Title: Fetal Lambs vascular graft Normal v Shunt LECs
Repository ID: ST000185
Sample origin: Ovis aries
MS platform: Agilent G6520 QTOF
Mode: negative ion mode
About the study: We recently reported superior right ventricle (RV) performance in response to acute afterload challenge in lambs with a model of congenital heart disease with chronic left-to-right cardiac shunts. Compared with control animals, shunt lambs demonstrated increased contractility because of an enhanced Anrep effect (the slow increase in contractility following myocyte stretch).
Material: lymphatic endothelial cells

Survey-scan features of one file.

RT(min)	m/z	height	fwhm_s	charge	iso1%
7.12	268.155	1.0e3	13	-	-
7.12	220.927	1.0e3	17	-	-
7.12	440.853	9.8e2	36	-	-
7.12	250.144	8.3e2	15	-	-
7.13	295.229	1.3e3	56	-	-
7.13	136.871	1.1e3	70	-	-
7.13	258.922	1.0e3	17	-	-
7.15	176.928	8.3e2	18	-	-
7.17	130.992	1.2e3	34	-	-
7.17	807.990	1.2e3	59	-	-
7.17	361.006	1.0e3	17	-	-
7.17	386.823	8.4e2	20	-	-
7.18	867.004	1.3e3	143	-	-
7.18	155.947	9.7e2	34	-	-
7.18	484.939	9.6e2	41	-	-
7.18	396.217	9.0e2	44	-	-
7.18	424.838	8.5e2	7	-	-
7.18	249.148	8.3e2	5	-	-
7.20	208.070	1.6e3	69	-	-
7.20	438.859	1.2e3	83	-	-
7.20	418.884	9.9e2	27	-	-
7.20	134.875	8.5e2	52	-	-
7.22	232.926	1.5e3	12	-	-
7.23	276.947	1.6e3	42	-	-
7.23	285.101	1.6e3	76	-	-
7.23	249.974	1.2e3	24	-	-
7.25	216.924	1.7e3	93	-	-
7.25	171.103	1.3e3	8	-	-
7.25	196.876	1.2e3	63	-	-
7.25	330.977	1.0e3	24	-	-
7.25	365.020	9.4e2	10	-	-
7.25	1036.070	9.3e2	75	-	-
7.25	394.844	8.2e2	61	-	-
7.27	496.889	8.0e2	19	-	-
7.28	969.007	1.4e3	18	-	-
7.28	544.961	1.1e3	17	-	-
7.28	297.152	9.2e2	32	-	-
7.28	448.883	8.6e2	10	-	-
7.28	126.904	8.4e2	14	-	-
7.32	130.990	9.5e2	8	-	-
7.32	250.145	8.1e2	7	-	-
7.33	544.967	1.0e3	34	-	-
7.33	226.954	9.2e2	74	-	-
7.33	176.980	8.5e2	9	-	-
7.35	232.923	1.5e3	12	-	-
7.35	188.942	1.1e3	9	-	-
7.35	844.942	9.2e2	22	-	-
7.35	498.882	8.6e2	38	-	-
7.37	293.182	1.3e3	13	-	-
7.37	230.984	1.3e3	21	-	-
7.37	252.900	1.3e3	6	-	-
7.37	444.941	1.1e3	29	-	-
7.37	420.879	9.5e2	10	-	-
7.37	209.005	9.1e2	91	-	-
7.37	119.135	8.4e2	126	-	-
7.37	301.217	8.2e2	19	-	-
7.38	969.002	1.6e3	87	-	-
7.38	410.858	1.5e3	9	-	-
7.38	297.244	1.2e3	63	-	-
7.38	351.228	9.7e2	17	-	-
7.38	1186.163	8.1e2	5	-	-
7.40	218.926	1.4e3	60	-	-
7.40	436.867	1.2e3	9	-	-
7.40	130.992	1.1e3	25	-	-
7.42	358.871	9.1e2	23	-	-
7.43	110.976	1.6e3	12	-	-
7.43	276.949	1.5e3	10	-	-
7.43	445.190	1.1e3	15	-	-
7.43	156.952	1.1e3	38	-	-
7.43	176.986	9.1e2	11	-	-
7.43	286.977	9.0e2	8	-	-
7.43	168.836	8.0e2	81	-	-
7.45	361.012	1.2e3	14	-	-
7.45	1016.994	1.0e3	18	-	-
7.45	173.961	1.0e3	20	-	-
7.45	220.925	9.0e2	19	-	-
7.45	496.884	8.3e2	19	-	-
7.47	171.102	1.6e3	14	-	-
7.47	247.057	1.6e3	37	-	-
7.47	414.830	8.0e2	14	-	-
7.48	230.981	1.2e3	6	-	-
7.48	1161.967	8.6e2	91	-	-
7.50	177.039	1.3e3	9	-	-
7.50	173.959	1.1e3	49	-	-
7.52	165.000	1.5e3	37	-	-
7.52	203.004	1.5e3	7	-	-
7.52	436.860	1.4e3	20	-	-
7.52	186.964	1.2e3	10	-	-
7.52	277.197	1.1e3	12	-	-
7.52	180.997	9.9e2	12	-	-
7.52	253.023	9.5e2	10	-	-
7.52	434.887	9.4e2	7	-	-
7.52	297.154	8.9e2	11	-	-
7.53	855.976	1.6e3	35	-	-
7.53	984.997	1.4e3	77	-	-
7.53	222.028	9.0e2	23	-	-
7.53	330.979	8.7e2	5	-	-
7.53	213.186	8.3e2	18	-	-
7.55	256.895	1.1e3	8	-	-
7.55	137.027	9.6e2	14	-	-
7.57	247.060	1.5e3	11	-	-
7.57	185.153	1.2e3	58	-	-
7.57	223.024	9.9e2	34	-	-
7.58	158.919	1.2e3	68	-	-
7.58	420.876	1.1e3	6	-	-
7.58	160.915	8.9e2	14	-	-
7.60	408.859	1.5e3	137	-	-
7.60	276.947	1.4e3	41	-	-
7.60	434.875	1.1e3	9	-	-
7.60	363.002	8.1e2	17	-	-
7.62	187.097	8.9e2	13	-	-
7.62	61.989	8.5e2	17	-	-
7.67	194.884	1.6e3	10	-	-
7.67	203.019	1.4e3	23	-	-
7.67	293.187	1.1e3	15	-	-
7.67	342.961	1.0e3	23	-	-
7.67	363.010	8.1e2	23	-	-
7.68	241.216	1.5e3	75	-	-
7.68	882.995	1.4e3	96	-	-
7.68	213.184	9.1e2	6	-	-
7.68	402.976	9.1e2	44	-	-
7.68	1006.025	8.8e2	47	-	-
7.68	1042.031	8.7e2	100	-	-
7.68	288.975	8.6e2	45	-	-
7.68	482.940	8.5e2	22	-	-
7.68	286.979	8.4e2	12	-	-
7.68	227.949	8.3e2	46	-	-
7.70	184.961	1.2e3	79	-	-
7.70	173.957	1.1e3	9	-	-
7.70	157.085	1.0e3	26	-	-
7.70	486.941	8.9e2	50	-	-
7.70	176.928	8.8e2	25	-	-
7.72	350.850	8.4e2	6	-	-
7.73	177.041	1.4e3	40	-	-
7.73	422.854	1.0e3	11	-	-
7.73	176.932	9.9e2	17	-	-
7.73	336.968	8.8e2	8	-	-
7.75	323.010	1.4e3	101	-	-
7.75	295.229	9.3e2	23	-	-
7.75	208.009	8.9e2	18	-	-
7.75	365.014	8.6e2	12	-	-
7.77	180.999	1.1e3	17	-	-
7.77	440.853	9.4e2	62	-	-
7.77	365.019	9.3e2	26	-	-
7.77	444.948	8.7e2	8	-	-
7.78	412.845	1.3e3	33	-	-
7.78	286.975	8.8e2	8	-	-
7.78	330.979	8.5e2	16	-	-
7.78	158.125	8.0e2	35	-	-
7.80	448.893	8.1e2	16	-	-
7.82	323.005	1.3e3	7	-	-
7.82	252.902	1.3e3	41	-	-
7.82	1016.987	1.0e3	18	-	-
7.82	220.924	8.1e2	34	-	-
7.83	264.160	1.0e3	13	-	-
7.85	188.939	1.4e3	10	-	-
7.85	342.958	8.3e2	21	-	-
7.87	434.880	1.1e3	14	-	-
7.87	130.994	1.0e3	19	-	-
7.88	446.886	8.6e2	21	-	-
7.90	161.003	9.2e2	11	-	-
7.90	420.869	9.0e2	19	-	-
7.90	255.026	8.4e2	20	-	-
7.90	235.184	8.1e2	8	-	-
7.92	280.236	1.5e3	77	-	-
7.92	186.967	1.1e3	5	-	-
7.92	173.958	9.2e2	9	-	-
7.92	446.892	8.4e2	8	-	-
7.92	297.247	8.2e2	9	-	-
7.93	165.000	1.2e3	15	-	-
7.95	416.811	8.6e2	16	-	-
7.97	181.007	1.5e3	9	-	-
7.97	170.832	1.1e3	172	-	-
7.97	908.063	9.8e2	9	-	-
7.98	230.985	1.3e3	49	-	-
7.98	422.842	1.1e3	17	-	-
8.00	256.898	1.0e3	33	-	-
8.00	241.971	8.3e2	23	-	-
8.02	406.863	1.1e3	93	-	-
8.03	247.057	1.6e3	34	-	-
8.03	196.880	9.4e2	7	-	-
8.05	323.005	1.1e3	13	-	-
8.05	172.830	9.2e2	28	-	-
8.05	293.190	8.6e2	11	-	-
8.05	219.007	8.0e2	13	-	-
8.07	434.876	8.8e2	16	-	-
8.07	186.965	8.5e2	12	-	-
8.08	235.181	1.2e3	31	-	-
8.08	194.985	1.0e3	33	-	-
8.08	138.869	8.0e2	27	-	-
8.10	297.246	9.3e2	12	-	-
8.10	342.960	8.1e2	11	-	-
8.12	277.201	1.0e3	12	-	-
8.12	422.851	1.0e3	14	-	-
8.12	984.996	9.2e2	53	-	-
8.12	295.225	9.1e2	12	-	-
8.12	396.218	9.1e2	76	-	-
8.13	436.857	1.1e3	6	-	-
8.13	256.901	1.0e3	5	-	-
8.13	482.927	8.8e2	7	-	-
8.13	126.999	8.1e2	10	-	-
8.13	394.849	8.0e2	4	-	-
8.15	424.839	1.1e3	36	-	-
8.15	176.987	1.0e3	23	-	-
8.15	235.176	9.6e2	11	-	-
8.17	232.924	1.4e3	36	-	-
8.17	177.042	1.2e3	13	-	-
8.17	173.960	8.2e2	12	-	-
8.18	304.988	1.3e3	37	-	-
8.18	388.815	9.2e2	4	-	-
8.18	286.977	9.1e2	15	-	-
8.22	1008.023	1.3e3	82	-	-
8.22	262.930	8.7e2	57	-	-
8.23	172.830	9.4e2	24	-	-
8.23	498.878	8.2e2	26	-	-
8.23	253.025	8.1e2	7	-	-
8.25	277.207	1.1e3	19	-	-
8.25	250.146	8.9e2	11	-	-
8.25	263.992	8.6e2	11	-	-
8.28	241.974	9.3e2	9	-	-
8.30	199.172	1.6e3	10	-	-
8.30	252.902	1.2e3	42	-	-
8.30	422.843	1.0e3	16	-	-
8.30	484.939	1.0e3	6	-	-
8.30	156.953	8.6e2	8	-	-
8.32	436.863	1.1e3	27	-	-
8.32	191.013	9.3e2	22	-	-
8.32	138.942	8.3e2	108	-	-
8.33	295.229	8.7e2	33	-	-
8.35	276.948	1.0e3	10	-	-
8.35	420.875	9.5e2	6	-	-
8.35	365.020	8.3e2	27	-	-
8.38	134.977	8.5e2	22	-	-
8.40	978.977	1.3e3	112	-	-
8.42	1176.234	9.5e2	198	-	-
8.42	468.892	9.1e2	11	-	-
8.43	249.976	1.2e3	21	-	-
8.43	194.892	1.1e3	9	-	-
8.43	422.852	1.0e3	12	-	-
8.43	438.858	1.0e3	43	-	-
8.43	256.900	9.6e2	16	-	-
8.43	173.957	8.9e2	25	-	-
8.45	285.099	1.3e3	21	-	-
8.45	544.965	9.6e2	51	-	-
8.47	188.941	1.4e3	39	-	-
8.47	311.169	1.4e3	70	-	-
8.47	293.187	9.5e2	17	-	-
8.47	278.946	9.4e2	24	-	-
8.48	187.008	1.2e3	60	-	-
8.48	235.177	9.2e2	12	-	-
8.50	194.937	1.5e3	21	-	-
8.50	486.940	8.1e2	12	-	-
8.52	434.869	1.0e3	16	-	-
8.52	330.983	9.2e2	11	-	-
8.53	165.003	1.1e3	8	-	-
8.53	214.145	1.0e3	15	-	-
8.53	152.034	8.5e2	32	-	-
8.55	177.039	1.3e3	50	-	-
8.55	130.991	1.2e3	71	-	-
8.57	265.148	1.6e3	61	-	-
8.57	414.818	9.2e2	9	-	-
8.58	297.248	8.3e2	9	-	-
8.62	247.051	1.3e3	8	-	-
8.62	269.247	8.6e2	26	-	-
8.63	605.996	1.6e3	39	-	-
8.63	420.856	9.9e2	18	-	-
8.63	984.988	9.2e2	10	-	-
8.63	149.004	8.5e2	28	-	-
8.67	319.230	9.2e2	60	-	-
8.68	202.986	1.4e3	9	-	-
8.68	291.199	1.4e3	39	-	-
8.68	445.191	9.4e2	9	-	-
8.68	691.980	9.0e2	10	-	-
8.68	189.002	8.5e2	6	-	-
8.70	164.999	1.2e3	22	-	-
8.70	280.995	1.2e3	19	-	-
8.70	426.835	8.7e2	39	-	-
8.72	241.216	1.5e3	107	-	-
8.72	230.986	1.3e3	56	-	-
8.72	216.924	9.4e2	33	-	-
8.72	398.833	8.1e2	11	-	-
8.73	412.828	9.7e2	12	-	-
8.77	194.888	1.2e3	10	-	-
8.77	285.097	1.1e3	18	-	-
8.78	305.218	1.5e3	44	-	-
8.78	256.900	1.1e3	36	-	-
8.78	394.842	9.2e2	45	-	-
8.80	414.820	1.0e3	10	-	-
8.81	186.963	1.2e3	16	-	-
8.81	176.990	1.2e3	21	-	-
8.81	807.997	8.4e2	19	-	-
8.83	424.838	1.2e3	60	-	-
8.85	202.985	1.6e3	15	-	-
8.85	194.937	1.4e3	15	-	-
8.85	280.994	1.1e3	9	-	-
8.85	203.017	1.1e3	15	-	-
8.85	339.201	1.0e3	39	-	-
8.85	780.027	9.8e2	81	-	-
8.86	171.102	9.3e2	8	-	-
8.86	436.862	8.9e2	14	-	-
8.86	352.850	8.6e2	44	-	-
8.86	174.958	8.4e2	28	-	-
8.88	236.004	8.3e2	12	-	-
8.90	192.881	1.0e3	6	-	-
8.91	180.996	9.7e2	7	-	-
8.91	134.978	8.7e2	29	-	-
8.91	436.855	8.2e2	10	-	-
8.95	445.195	9.3e2	9	-	-
8.96	161.001	9.0e2	13	-	-
8.96	780.031	9.0e2	31	-	-
8.96	269.246	8.9e2	27	-	-
8.96	444.943	8.6e2	8	-	-
8.98	412.833	1.2e3	7	-	-
9.00	302.990	1.5e3	50	-	-
9.01	304.987	1.3e3	10	-	-
9.01	243.968	1.2e3	87	-	-
9.01	264.929	8.6e2	18	-	-
9.05	194.988	1.2e3	16	-	-
9.06	165.001	1.2e3	19	-	-
9.06	171.103	1.0e3	16	-	-
9.08	780.024	8.6e2	14	-	-
9.10	202.994	1.5e3	9	-	-
9.10	235.180	9.7e2	47	-	-
9.11	325.184	1.3e3	84	-	-
9.11	305.220	1.2e3	50	-	-
9.13	304.991	1.3e3	15	-	-
9.13	867.005	1.2e3	130	-	-
9.13	412.834	1.1e3	9	-	-
9.15	706.999	1.5e3	17	-	-
9.15	249.974	1.0e3	10	-	-
9.16	247.048	1.5e3	7	-	-
9.16	252.902	1.3e3	120	-	-
9.16	285.100	1.2e3	22	-	-
9.16	213.185	9.8e2	38	-	-
9.16	192.885	8.6e2	8	-	-
9.16	196.878	8.6e2	8	-	-
9.16	330.980	8.2e2	21	-	-
9.18	208.937	9.7e2	12	-	-
9.18	196.875	8.0e2	20	-	-
9.20	130.992	1.1e3	96	-	-
9.21	406.864	1.0e3	47	-	-
9.21	414.816	9.0e2	22	-	-
9.21	116.073	8.9e2	10	-	-
9.21	426.833	8.5e2	20	-	-
9.21	339.202	8.3e2	36	-	-
9.21	216.928	8.0e2	11	-	-
9.23	254.898	1.5e3	12	-	-
9.23	422.842	1.1e3	13	-	-
9.23	958.973	1.1e3	61	-	-
9.23	470.879	9.8e2	11	-	-
9.23	177.036	8.4e2	8	-	-
9.25	247.047	1.6e3	8	-	-
9.25	284.267	1.5e3	69	-	-
9.25	208.934	1.2e3	15	-	-
9.25	172.829	9.7e2	62	-	-
9.26	202.989	1.6e3	7	-	-
9.26	249.978	1.0e3	10	-	-
9.26	286.911	1.0e3	18	-	-
9.26	161.001	9.6e2	6	-	-
9.28	323.010	1.3e3	6	-	-
9.28	406.857	1.1e3	22	-	-
9.28	394.846	9.1e2	34	-	-
9.30	424.835	1.0e3	8	-	-
9.31	396.217	9.6e2	128	-	-
9.31	192.884	8.5e2	10	-	-
9.31	295.229	8.4e2	59	-	-
9.33	158.919	1.1e3	21	-	-
9.33	410.845	1.0e3	10	-	-
9.33	180.995	1.0e3	20	-	-
9.33	412.828	9.9e2	10	-	-
9.33	445.199	8.1e2	13	-	-
9.36	304.988	1.2e3	35	-	-
9.36	280.988	1.1e3	19	-	-
9.36	194.992	9.3e2	14	-	-
9.38	180.860	8.6e2	50	-	-
9.38	189.000	8.0e2	8	-	-
9.40	184.960	9.7e2	16	-	-
9.40	426.837	9.5e2	29	-	-
9.41	254.900	1.5e3	21	-	-
9.41	1008.024	9.2e2	23	-	-
9.41	323.012	8.6e2	7	-	-
9.45	194.937	1.3e3	9	-	-
9.45	414.815	9.9e2	8	-	-
9.46	408.850	1.1e3	15	-	-
9.46	412.836	9.9e2	10	-	-
9.46	882.997	8.9e2	76	-	-
9.48	247.052	1.2e3	8	-	-
9.48	186.964	8.5e2	48	-	-
9.51	388.819	8.3e2	53	-	-
9.51	323.009	8.3e2	26	-	-
9.51	178.864	8.0e2	46	-	-
9.53	194.987	1.1e3	22	-	-
9.53	984.991	9.3e2	48	-	-
9.53	156.954	8.7e2	13	-	-
9.55	706.999	1.4e3	11	-	-
9.55	151.050	9.6e2	13	-	-
9.55	394.843	8.4e2	12	-	-
9.56	165.000	9.3e2	29	-	-
9.58	202.990	1.6e3	7	-	-
9.58	232.927	1.3e3	7	-	-
